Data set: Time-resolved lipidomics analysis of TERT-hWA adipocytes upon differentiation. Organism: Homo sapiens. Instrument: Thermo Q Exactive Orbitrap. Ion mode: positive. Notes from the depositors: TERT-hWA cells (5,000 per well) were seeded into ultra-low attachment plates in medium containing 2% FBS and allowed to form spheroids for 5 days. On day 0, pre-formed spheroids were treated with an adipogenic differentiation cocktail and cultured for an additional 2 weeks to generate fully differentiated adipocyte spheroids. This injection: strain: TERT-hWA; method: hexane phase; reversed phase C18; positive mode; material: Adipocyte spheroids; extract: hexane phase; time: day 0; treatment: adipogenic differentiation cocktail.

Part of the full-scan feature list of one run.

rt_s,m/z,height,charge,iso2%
1179,352.984,6.1e4,-,-
1179,300.181,5.4e4,-,-
1179,301.163,4.2e4,-,-
1182,903.741,1.5e5,1,-
1182,846.756,1.3e5,1,-
1182,427.847,5.3e4,-,-
1185,723.664,1.3e5,1,-
1185,728.619,9.8e4,-,-
1185,825.696,7.7e4,-,-
1185,321.241,4.0e4,-,-
1187,851.711,8.2e4,1,-
1190,872.771,1.8e5,1,-
1190,877.726,1.4e5,1,-
1190,773.664,9.1e4,-,-
1190,954.756,7.9e4,-,-
1190,953.759,6.7e4,-,-
1190,319.285,4.3e4,-,-
1193,768.709,1.1e5,1,-
1193,794.724,9.2e4,-,-
1193,948.803,6.6e4,-,-
1193,799.680,6.0e4,-,-
1193,255.121,5.7e4,-,-
1195,258.171,5.1e4,-,-
1195,439.872,5.0e4,-,-
1198,688.604,9.2e4,-,-
1198,369.352,6.7e4,-,-
1198,927.743,6.4e4,-,-
1201,922.788,9.3e4,-,-
1201,283.116,7.5e4,-,-
1201,305.252,6.6e4,-,-
1201,265.105,5.3e4,-,-
1201,562.520,5.2e4,-,-
1201,407.280,4.9e4,-,-
1201,392.229,4.7e4,-,-
1201,538.146,4.3e4,-,-
1201,288.225,4.1e4,-,-
1201,391.258,4.1e4,-,-
1203,327.178,7.3e4,-,-
1203,327.382,4.8e4,-,-
1206,731.598,9.6e4,-,-
